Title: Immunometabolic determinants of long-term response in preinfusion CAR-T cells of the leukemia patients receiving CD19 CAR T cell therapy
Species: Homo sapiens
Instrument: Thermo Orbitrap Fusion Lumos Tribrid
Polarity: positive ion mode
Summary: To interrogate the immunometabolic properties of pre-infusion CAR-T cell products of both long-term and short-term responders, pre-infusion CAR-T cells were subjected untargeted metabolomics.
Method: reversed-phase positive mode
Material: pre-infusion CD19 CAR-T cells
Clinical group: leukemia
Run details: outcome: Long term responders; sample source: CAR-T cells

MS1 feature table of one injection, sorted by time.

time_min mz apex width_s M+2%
0.04 226.9751 1.6e5 2 -
0.05 283.0305 1.1e6 50 -
0.05 177.0399 8.4e5 11 -
0.05 131.0815 4.4e5 30 -
0.05 116.1069 2.2e5 49 -
0.06 169.0346 8.4e5 27 -
0.06 113.0344 7.4e5 3 -
0.06 164.0566 3.8e5 36 -
0.06 114.0297 1.9e5 18 -
0.06 121.0841 1.6e5 48 -
0.07 143.1067 1.2e6 17 -
0.07 139.1116 1.0e6 5 -
0.07 157.1223 9.3e5 23 -
0.07 111.0804 8.3e5 18 -
0.07 124.0523 8.1e5 3 -
0.07 123.1168 6.8e5 9 -
0.07 137.0960 4.5e5 37 -
0.07 141.0546 4.1e5 44 -
0.07 150.0445 3.6e5 18 -
0.07 145.0608 2.5e5 49 -
0.07 154.1308 2.1e5 20 -
0.08 129.0910 1.3e6 11 -
0.08 115.0753 1.2e6 10 -
0.08 113.0596 7.4e5 5 -
0.08 151.0418 1.9e5 23 -
0.09 123.0553 9.9e5 4 -
0.09 114.0549 7.4e5 5 -
0.09 149.0598 6.1e5 26 -
0.10 133.1011 2.4e5 46 -
0.10 178.0724 1.8e5 24 -
0.11 113.0345 7.8e5 3 -
0.11 113.0709 5.7e5 48 -
0.11 143.0703 4.5e5 48 -
0.11 155.1431 4.4e5 20 -
0.11 109.0648 4.0e5 37 -
0.12 139.9821 1.2e6 48 -
0.12 137.1324 1.1e6 23 -
0.12 167.1430 4.5e5 24 -
0.12 113.0233 4.0e5 49 -
0.12 115.0574 2.4e5 24 -
0.13 139.1116 9.9e5 2 -
0.13 130.0498 8.5e5 20 -
0.13 137.0651 4.4e5 49 -
0.13 138.9688 2.7e5 13 -
0.13 138.0661 2.4e5 9 -
0.13 131.0702 1.6e5 9 -
0.14 125.0961 8.1e5 13 -
0.14 129.0658 7.8e5 8 -
0.14 153.0911 7.8e5 46 -
0.14 141.0910 7.7e5 37 -
0.14 197.1537 7.1e5 45 -
0.14 195.1380 6.6e5 48 -
0.14 127.0502 5.1e5 49 -
0.14 116.0526 3.0e5 38 -
0.14 108.0443 2.1e5 39 -
0.14 137.0790 2.0e5 35 -
0.14 161.0920 2.0e5 48 -
0.15 171.1379 1.2e6 29 -
0.15 135.0440 1.2e6 3 -
0.15 139.0753 1.1e6 21 -
0.15 127.0866 9.2e5 38 -
0.15 127.0753 8.9e5 12 20
0.15 125.0597 8.3e5 32 -
0.15 113.0596 7.8e5 8 -
0.15 155.1067 7.0e5 36 -
0.15 129.1022 5.0e5 49 -
0.15 151.0754 4.8e5 40 -
0.15 155.0703 4.6e5 49 -
0.15 165.0910 4.4e5 43 -
0.15 183.1381 4.2e5 32 -
0.15 145.0972 3.6e5 48 -
0.15 179.1431 3.4e5 40 -
0.15 151.0502 2.0e5 49 -
0.16 123.0553 1.5e6 4 -
0.16 116.0705 3.6e5 50 -
0.16 142.0499 3.1e5 49 -
0.16 213.1485 2.8e5 46 -
0.16 122.0600 2.7e5 39 -
0.16 168.0549 2.6e5 21 -
0.16 136.9708 2.3e5 13 -
0.16 537.1661 2.2e5 18 -
0.16 167.9770 1.7e5 41 -
0.17 157.0859 4.7e5 42 -
0.17 129.0546 3.2e5 10 -
0.18 114.0549 9.5e5 8 -
0.18 167.1066 8.3e5 40 -
0.18 169.1223 7.4e5 36 -
0.18 185.1537 7.0e5 40 -
0.18 124.0393 7.0e5 27 -
0.19 129.0658 8.1e5 14 -
0.19 109.1011 7.9e5 8 -
0.19 118.9426 6.7e5 36 -
0.19 169.0859 4.9e5 47 -
0.19 112.0392 3.0e5 49 -
0.19 175.1077 1.8e5 35 -
0.20 141.0658 1.1e6 49 -
0.20 135.0440 9.8e5 14 -
0.20 113.0345 9.5e5 8 -
0.20 181.1588 6.1e5 46 -
0.20 156.0655 2.7e5 49 -
